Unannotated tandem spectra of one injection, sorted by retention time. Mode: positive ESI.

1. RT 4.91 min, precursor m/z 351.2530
over 60%: 93.0701 107.0857 133.1011 135.1167 147.1166 259.2052
25 to 60%: 67.0547 79.0547 81.0703 95.0858 105.0700 119.0856 121.1011 145.1010 149.1323 159.1166 161.1322 185.1322
5 to 25%: 91.0545 109.1013 131.0854 241.1949

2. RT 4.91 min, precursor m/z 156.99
over 60%: 115.9641
25 to 60%: 74.9380 106.9921 125.0025
5 to 25%: 78.9974 92.9483 97.0078 133.9745
up to 5%: 53.9397 64.0471 72.9376 73.9379 102.0914 110.0714 113.9637 114.9661 116.9605 116.9717 126.9553 133.9506 142.0776 156.9902

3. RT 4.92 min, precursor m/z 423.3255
over 60%: 69.0704 81.0702 95.0857 107.0856 109.1011 119.0855 121.1012 133.1008 145.1008 147.1163 159.1169 161.1322 405.3156 423.3257
25 to 60%: 123.1168 135.1167 171.1159 173.1320 175.1480 185.1322 187.1481 201.1639

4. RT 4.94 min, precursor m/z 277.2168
over 60%: 81.0705 93.0704 107.0859 121.1016 135.1170 277.2175
25 to 60%: 55.0550 67.0550 69.0706 79.0548 83.0861 95.0861 109.1016 133.1015 149.1327
5 to 25%: 91.0546 105.0704 111.0810 119.0857 147.1172 151.1121 161.1326

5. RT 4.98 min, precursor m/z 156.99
over 60%: 115.9641
25 to 60%: 74.9380 106.9921 125.0025
5 to 25%: 92.9484 97.0078 133.9745
up to 5%: 53.9397 72.9377 73.9380 78.9974 110.0715 113.9637 114.9655 116.9604 116.9716 126.9553 142.0772 156.9902

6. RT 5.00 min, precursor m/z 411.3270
over 60%: 81.0705 95.0860 191.1796
25 to 60%: 69.0706 93.0705 107.0863 109.1014 119.0858 121.1017 123.1171 133.1013 135.1172 137.1329 145.1017 149.1328 159.1172 161.1331 185.1334 189.1642 203.1436
5 to 25%: 147.1171 205.1228

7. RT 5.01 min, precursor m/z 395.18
over 60%: 98.0971
25 to 60%: 197.2017 311.1181
5 to 25%: 63.9119 182.1542 312.1215 377.3543
up to 5%: 57.0708 63.9084 69.0707 81.0705 85.0654 93.0705 99.1005 107.0862 121.1015 163.1489 198.2061 214.0291 294.0907 378.3574 395.1764

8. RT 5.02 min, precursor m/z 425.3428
over 60%: 81.0706 95.0861
25 to 60%: 93.0705 105.0704 107.0861 109.1017 119.0859 121.1016 123.1173 133.1016 135.1171 137.1328 147.1171 149.1327 159.1172 161.1329 163.1121 175.1485 177.1277 189.1640 191.1797 235.1699

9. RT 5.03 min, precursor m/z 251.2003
over 60%: 67.0548 81.0703
25 to 60%: 93.0702 95.0858 109.1013 121.1012 135.1167
5 to 25%: 55.0548 69.0704 79.0547 85.0652 107.0857 119.0854 123.1168 131.0855 133.1010 137.1323 145.1009 149.0958 149.1322 159.1165 163.1114

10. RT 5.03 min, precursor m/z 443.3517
over 60%: 95.0859 137.1324
25 to 60%: 81.0704 109.1014 123.1170
5 to 25%: 67.0548 69.0704 83.0861 93.0703 107.0857 119.0857 121.1012 131.0854 133.1013 135.1167 138.1358 145.1009 149.1324 159.1166 161.1325 171.1169 173.1327

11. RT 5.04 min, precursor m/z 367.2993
over 60%: 95.0858 135.1168 159.1167 177.1272 191.1792
25 to 60%: 81.0703 93.0702 105.0701 107.0858 109.1014 119.0856 121.1012 133.1011 137.1323 145.1011 149.1324 163.1115
5 to 25%: 95.0494 121.0648 131.0855 147.1165 189.1636

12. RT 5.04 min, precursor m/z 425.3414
over 60%: 81.0703 95.0859 107.0857 135.1167
25 to 60%: 93.0702 105.0701 109.1014 119.0857 121.1012 123.1168 133.1012 137.1324 145.1011 147.1166 149.1323 159.1167 161.1323 175.1478 177.1271 189.1635 191.1792 235.1690

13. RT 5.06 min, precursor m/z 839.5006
over 60%: 839.5003
25 to 60%: 518.2954 811.5047
5 to 25%: 63.9737 519.2972 573.3408 601.3329 627.3830 632.3748 645.3956 712.4358 812.5106
up to 5%: 63.9774 309.1905 372.2274 408.2617 472.2914 473.2790 628.3875 633.3809 646.4001 741.4271

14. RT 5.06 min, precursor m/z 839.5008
over 60%: 518.2958 839.5001
5 to 25%: 519.2985 573.3352 574.3422 601.3298 602.3372 627.3870 632.3752 633.3774 645.3994 646.4005 712.4396 713.4413 811.5070 812.5085 813.5112
up to 5%: 296.1600 309.1905 472.2920 585.3408 628.3839

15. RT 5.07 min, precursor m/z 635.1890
over 60%: 133.0260 206.0549
5 to 25%: 187.0364 205.0471 207.0614 321.0738 337.1049 367.1299 485.1569 635.1956
up to 5%: 69.0341 114.0914 132.0184 134.0289 165.8005 232.0704 260.0646 425.1349 549.4391 607.1913

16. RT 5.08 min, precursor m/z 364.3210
over 60%: 91.0545
25 to 60%: 256.2631 272.2579 364.3206
5 to 25%: 88.0760 102.0914 242.2473 257.2665
up to 5%: 57.0704 70.0656 71.0860 85.0287 86.0604 92.0577 95.0857 118.0862 126.0546 202.1071 212.2375 243.2514 254.2470 273.2604

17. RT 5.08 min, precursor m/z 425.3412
over 60%: 95.0857 107.0857 121.1012 135.1168 191.1793
25 to 60%: 81.0703 93.0700 105.0702 109.1014 119.0857 123.1168 133.1010 137.1322 147.1167 149.1321 159.1167 161.1323 163.1115 175.1476 177.1271 189.1636 235.1695

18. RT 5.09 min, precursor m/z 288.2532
over 60%: 88.0762 106.0865
25 to 60%: 163.1480 227.2004
5 to 25%: 57.0707 67.0550 69.0704 70.0658 81.0704 93.0703 95.0859 107.0852 109.1014 121.1013 123.1170 133.1011 135.1169 147.1163 149.1325 161.1327 175.1482 271.2422

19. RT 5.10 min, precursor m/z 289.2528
over 60%: 163.1481
25 to 60%: 81.0704 95.0859 149.1325
5 to 25%: 67.0549 69.0705 88.0762 93.0703 105.0702 106.0866 107.0858 109.1015 119.0857 121.1014 123.1170 135.1169 147.1169 161.1325 164.1516 175.1482 271.2421 289.2524

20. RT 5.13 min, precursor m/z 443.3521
over 60%: 95.0859 137.1324
25 to 60%: 75.0446 81.0704 107.0858 109.1014 121.1013 123.1170 133.1011 135.1168 149.1326
5 to 25%: 69.0704 93.0702 119.0858 131.0491 145.1011 159.1170 161.1322 163.1115 163.1482 173.1321 191.1792

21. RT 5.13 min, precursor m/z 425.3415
over 60%: 81.0704 95.0859 107.0858 121.1014 133.1013 135.1169 147.1167 161.1325 191.1795
25 to 60%: 93.0703 105.0701 109.1015 119.0857 123.1169 137.1326 145.1010 149.1325 159.1169 175.1481 177.1274 189.1638 235.1691

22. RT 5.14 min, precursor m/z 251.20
over 60%: 67.0548 81.0704 95.0859
25 to 60%: 93.0703 107.0858 109.1014 121.1013 135.1168
5 to 25%: 69.0705 79.0547 85.0652 119.0859 123.1169 131.0856 133.1012 137.1326 145.1011 149.0961 149.1326 159.1167 163.1115 191.1795

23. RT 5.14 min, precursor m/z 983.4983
over 60%: 835.4448
25 to 60%: 327.1414 791.4189 836.4482
5 to 25%: 792.4224 817.4340
up to 5%: 69.0342 85.0288 95.0496 97.0652 113.0599 171.0414 328.1446 471.2202 531.2950 773.4142 799.4236 818.4389

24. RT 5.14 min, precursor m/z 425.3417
over 60%: 95.0860 109.1014 133.1012 135.1169 147.1168 191.1794
25 to 60%: 81.0704 93.0702 105.0703 107.0859 119.0856 121.1014 137.1325 145.1012 149.1325 159.1167 161.1325 163.1119 175.1482 177.1271 189.1637 235.1695

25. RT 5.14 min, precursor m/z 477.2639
over 60%: 131.0493
25 to 60%: 81.0704
5 to 25%: 63.9139 103.0545 107.0859 119.0858 131.0857 145.1012 157.1010 159.1167 171.1163 195.1167 199.1478 203.1432 209.1333 223.1481 231.1375 251.1793 267.2104 269.1898 293.1902 311.2001

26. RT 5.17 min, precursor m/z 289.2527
over 60%: 163.1479
25 to 60%: 81.0703 95.0859 107.0856 109.1013 123.1168 149.1323
5 to 25%: 67.0549 69.0706 83.0862 88.0761 93.0702 105.0700 106.0862 119.0857 121.1012 133.1012 135.1169 147.1170 161.1328 175.1487 289.2525

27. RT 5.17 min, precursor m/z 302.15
over 60%: 270.1247
25 to 60%: 271.1281 286.1196
5 to 25%: 255.1012 256.1045 271.0968 287.1230
up to 5%: 64.0458 211.0753 223.0749 227.1068 239.0701 239.1054 240.1132 254.0930 269.1176 272.0995 272.1313 288.1255 302.1462

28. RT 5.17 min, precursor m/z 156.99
over 60%: 115.9642
25 to 60%: 74.9381 125.0026
5 to 25%: 92.9485 97.0079 106.9922 133.9746
up to 5%: 53.9397 72.9378 78.9975 110.0714 113.9638 114.9666 116.9610 116.9731 126.9554 142.0775 156.9905

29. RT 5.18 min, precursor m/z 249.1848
over 60%: 71.0861 99.0807
25 to 60%: 151.1117
5 to 25%: 81.0339 81.0704 91.0546 133.1010 149.0961 167.1062 249.1854
up to 5%: 55.0550 67.0549 72.0894 93.0702 95.0859 107.0856 109.0651 119.0856 135.0805 137.0963 147.1167 161.0965

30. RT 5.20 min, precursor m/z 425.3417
over 60%: 81.0703 95.0859 107.0858 109.1014 121.1013 133.1013 135.1168 205.1585 425.3419
25 to 60%: 69.0704 119.0856 123.1170 137.1321 145.1012 147.1168 149.1323 159.1166 161.1324 175.1481 187.1480 189.1636 191.1788

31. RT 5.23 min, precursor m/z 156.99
over 60%: 115.9642
25 to 60%: 74.9381 125.0026
5 to 25%: 92.9484 97.0079 106.9922 133.9746
up to 5%: 72.9376 78.9975 110.0715 113.9640 114.9657 116.9607 116.9733 126.9556 142.0776 156.9905

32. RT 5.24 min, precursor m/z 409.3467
over 60%: 81.0703 95.0859 137.1324
25 to 60%: 69.0704 107.0858 109.1014 121.1012 123.1169 135.1168 149.1323 161.1324 187.1480
5 to 25%: 93.0701 119.0857 133.1011 145.1010 147.1167 159.1165 163.1479 175.1481 201.1636 409.3463

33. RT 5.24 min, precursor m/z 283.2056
over 60%: 199.1117 283.2054
25 to 60%: 187.1117 213.1274 227.1429
5 to 25%: 55.0549 57.0706 63.9593 69.0704 83.0860 95.0859 97.1016 109.1016 123.1168 147.0803 161.0960 173.0960 175.1117 185.0960 200.1154 201.1276 241.1582

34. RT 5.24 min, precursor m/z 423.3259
over 60%: 95.0859 107.0858 109.1014 119.0856 121.1013 133.1011 135.1168 147.1168 159.1167 173.1325 187.1480
25 to 60%: 63.9469 81.0703 93.0702 145.1013 161.1323 175.1481 185.1325 201.1637 203.1433 405.3148 423.3254

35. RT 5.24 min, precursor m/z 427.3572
over 60%: 81.0704 95.0859 137.1325
25 to 60%: 69.0704 97.0651 107.0858 109.1014 121.1012 123.1169 135.1169 147.1167 149.1324 161.1323
5 to 25%: 93.0702 119.0857 133.1012 145.1012 159.1168 163.1480 175.1481 205.1589 409.3470

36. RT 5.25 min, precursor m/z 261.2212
over 60%: 81.0703 93.0702 95.0859 107.0858 121.1013 135.1168 149.1324 243.2106 261.2211
25 to 60%: 67.0548 79.0547 109.1013 133.1012 145.1011 147.1168 161.1324 163.1480
5 to 25%: 91.0546 105.0701 119.0856 159.1169 173.1324

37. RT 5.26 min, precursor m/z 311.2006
over 60%: 293.1897 311.2004
25 to 60%: 157.1012 195.1169 207.1166 209.1326 223.1478 235.1479 249.1635 250.1708 251.1789
5 to 25%: 81.0703 85.0653 93.0703 95.0859 105.0701 107.0858 143.0854 145.1012 169.1015 251.1431 294.1928

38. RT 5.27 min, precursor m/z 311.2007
over 60%: 235.1482 249.1637 293.1898 311.2005
25 to 60%: 81.0704 85.0654 95.0860 107.0858 145.1012 157.1012 169.1014 195.1168 207.1167 209.1326 221.1321 223.1480 236.1521 250.1701 251.1431 251.1781 294.1935
5 to 25%: 93.0703

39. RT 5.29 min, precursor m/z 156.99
over 60%: 115.9642
25 to 60%: 74.9381 125.0026
5 to 25%: 92.9484 97.0079 106.9922 133.9746
up to 5%: 53.9398 72.9376 78.9975 110.0714 113.9638 114.9661 116.9603 116.9718 126.9559 142.0777 156.9904

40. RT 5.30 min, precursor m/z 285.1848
over 60%: 285.1847
5 to 25%: 107.0857 123.0804 147.0802 173.0961 267.1743
up to 5%: 81.0704 93.0700 95.0859 119.0857 121.0653 145.1015 157.1010 159.0798 161.0962 171.0804 187.1112 195.1162 211.1115 225.1272 252.1505 268.1768

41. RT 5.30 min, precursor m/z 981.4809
over 60%: 833.4288
25 to 60%: 327.1412 834.4319
up to 5%: 69.0341 85.0288 85.0654 87.0447 95.0497 97.0652 113.0599 328.1443 471.2179 529.2789 747.3885 791.4199 797.4121 815.4211 816.4202 981.4835

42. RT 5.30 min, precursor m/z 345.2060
over 60%: 195.1168 237.1274 255.1378 285.1849
25 to 60%: 109.0652 209.1326 249.1643 267.1748
5 to 25%: 81.0703 95.0859 105.0702 119.0858 143.0854 145.1015 157.1010 193.1016 223.1481 225.1637 256.1418 273.1488 309.1843 327.1947

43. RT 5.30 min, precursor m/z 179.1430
over 60%: 95.0859 179.1429
25 to 60%: 67.0548 81.0704 119.0856 161.1323
5 to 25%: 55.0549 69.0704 79.0548 83.0860 93.0702 95.0495 97.0651 97.1016 105.0702 107.0858 109.0650 109.1014 121.1013 133.1011 135.1168 155.9747

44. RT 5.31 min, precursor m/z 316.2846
over 60%: 88.0761
25 to 60%: 106.0865 255.2316
5 to 25%: 70.0657
up to 5%: 57.0705 60.0450 71.0860 81.0704 89.0794 95.0859 109.1015 256.2347

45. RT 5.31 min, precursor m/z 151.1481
over 60%: 81.0704 95.0859
25 to 60%: 67.0548 109.1014
5 to 25%: 55.0549 69.0705 83.0860 96.0892 128.0193 151.1480
up to 5%: 57.0706 68.9433 79.0548 82.0144 82.0737 93.0703 100.0247 110.0091 110.1049 127.9720 132.1019 135.1040

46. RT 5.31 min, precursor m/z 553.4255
over 60%: 81.0704 95.0859
25 to 60%: 55.0550 67.0549 69.0705 93.0703 105.0703 107.0859 109.1015 119.0858 121.1013 131.0856 133.1013 143.0856 145.1011 147.1169 157.1013 159.1169 171.1167 173.1324 185.1326 199.1484

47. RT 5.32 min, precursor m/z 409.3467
over 60%: 81.0704 95.0859 205.1587 219.1742
25 to 60%: 69.0705 107.0858 109.1014 119.0857 121.1013 123.1170 133.1012 135.1168 137.1324 147.1168 149.1325 161.1325 175.1483 191.1794 201.1641 409.3464
5 to 25%: 93.0703 145.1011

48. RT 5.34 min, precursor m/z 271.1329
over 60%: 240.1144
25 to 60%: 256.1092
5 to 25%: 241.1183 271.1326
up to 5%: 95.0857 109.1012 209.0952 211.1120 224.0820 225.0904 226.0962 227.1067 239.1066 241.0865 255.1011 257.1129 269.1176

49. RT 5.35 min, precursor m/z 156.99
over 60%: 115.9642
25 to 60%: 74.9380 125.0025
5 to 25%: 92.9484 97.0079 106.9922 133.9745
up to 5%: 72.9377 78.9975 110.0713 113.9638 116.9606 116.9731 126.9555 142.0775 156.9907

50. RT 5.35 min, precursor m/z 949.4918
over 60%: 801.4392
25 to 60%: 327.1413 802.4424
5 to 25%: 783.4289
up to 5%: 69.0341 85.0289 95.0495 97.0650 99.0444 113.0600 145.0864 171.0410 328.1459 471.2195 497.2903 784.4346 949.4925

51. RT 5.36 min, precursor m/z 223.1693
over 60%: 67.0549 81.0704 95.0859 107.0858 121.1013
25 to 60%: 55.0550 69.0705 79.0548 83.0859 93.0703 109.1015 135.1168 137.1325 155.9746 177.1637
5 to 25%: 97.1015 107.0494 131.0857 135.0805 177.9562 187.1482 205.1587

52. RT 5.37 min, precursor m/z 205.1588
over 60%: 205.1587
25 to 60%: 67.0549 81.0704 95.0860 107.0858 121.1013 131.0856 187.1482
5 to 25%: 79.0548 93.0703 95.0495 107.0494 109.1015 113.9639 117.0700 119.0857 135.0804 135.1169 137.1326 145.1011 149.0961 177.1638

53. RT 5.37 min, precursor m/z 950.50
over 60%: 801.4396 802.4434
25 to 60%: 327.1415
5 to 25%: 85.0290 328.1450 783.4278 784.4325 803.4466
up to 5%: 69.0342 85.0655 95.0496 97.0654 113.0599 171.0415 471.2218

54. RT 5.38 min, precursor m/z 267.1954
over 60%: 119.0857 133.1012
25 to 60%: 69.0705 79.0547 81.0704 91.0544 147.1168 203.1792
5 to 25%: 55.0548 57.0704 67.0548 83.0859 93.0703 95.0858 105.0700 107.0859 109.1017 117.0699 121.1013 137.0959 161.1325 165.0910

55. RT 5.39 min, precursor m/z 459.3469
over 60%: 191.1793 423.3255 459.3472
25 to 60%: 95.0859 107.0858 109.1014 121.1013 135.1169
5 to 25%: 119.0858 123.1169 133.1012 147.1167 149.1326 159.1167 163.1481 165.0911 165.1275 183.1016 187.1481 189.1634 193.1223 217.1948

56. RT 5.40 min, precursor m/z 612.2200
over 60%: 533.1813 534.1846
25 to 60%: 381.0976 437.1240 473.1603 474.1637 477.1180 491.1712 515.1702 516.1749
5 to 25%: 165.0546 179.0703 382.1020 438.1284 445.1647 455.1449 456.1500 478.1225 487.1761 492.1752 551.1916 552.1948

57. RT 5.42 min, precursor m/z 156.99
over 60%: 115.9642
25 to 60%: 74.9381
5 to 25%: 92.9484 97.0079 106.9922 125.0026 133.9746
up to 5%: 72.9377 78.9975 110.0714 113.9638 114.9668 116.9717 126.9554 142.0776 156.9903

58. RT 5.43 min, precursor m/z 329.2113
over 60%: 81.0704 107.0857 121.1012
25 to 60%: 57.0706 67.0548 69.0705 79.0548 83.0859 85.0653 93.0702 95.0859 97.0651 97.1015 109.1014 135.1172 293.1900 311.2002 329.2097
5 to 25%: 55.0550 119.0857 157.1014 219.2108

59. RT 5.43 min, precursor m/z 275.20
over 60%: 105.0701 133.1011 147.1167 275.2007
25 to 60%: 81.0703 91.0546 119.0856 131.0855 145.1010
5 to 25%: 55.0549 67.0548 69.0705 79.0547 83.0859 93.0702 95.0859 107.0858 109.1013 121.1012 159.1168 161.1325 257.1892

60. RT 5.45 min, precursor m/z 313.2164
over 60%: 295.2053
25 to 60%: 81.0703 85.0654 95.0859 107.0859 119.0857 145.1012 157.1012 175.1120 195.1168 211.1480 218.8683 225.1634 251.1786 277.1947 313.2142
5 to 25%: 69.0704 143.0851 159.1167 183.1171 252.1850 308.8998

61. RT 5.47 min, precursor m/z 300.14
over 60%: 270.1251 285.1123
25 to 60%: 257.1175 286.1189 300.1359
5 to 25%: 197.0963 225.0912 226.0986 227.1069 242.0938 253.0861 254.0932 255.1016 270.0905 271.0962
up to 5%: 229.1222 239.0698 239.1074 240.1139 258.1205 269.1170 284.1042

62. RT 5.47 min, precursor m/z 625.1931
over 60%: 183.0656 193.0499 487.1400 505.1504
25 to 60%: 151.0390 165.0551 169.0497 381.0971 391.0818 469.1269 547.1608 565.1720
5 to 25%: 123.0445 141.0547 363.0869 441.1324 459.1460 488.1432 497.1243 506.1541 515.1356 529.1509

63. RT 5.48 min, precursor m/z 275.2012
over 60%: 105.0701 119.0855 133.1010 147.1166 275.2001
25 to 60%: 81.0703 91.0545 93.0701 95.0858 107.0857 131.0855 145.1009 159.1164 219.1740
5 to 25%: 55.0549 57.0341 67.0548 69.0704 79.0546 117.0699 121.1011 161.1321

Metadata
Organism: Euphorbiaceae
Mass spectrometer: Q-Exactive Plus
Preparation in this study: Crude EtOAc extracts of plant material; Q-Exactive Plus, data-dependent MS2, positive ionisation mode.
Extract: ethyl acetate
Material: plant crude extract
Setting: New Caledonia
Method: Q-Exactive Plus, ddMS2, positive mode
Dataset: New Caledonian Euphorbiaceae part1
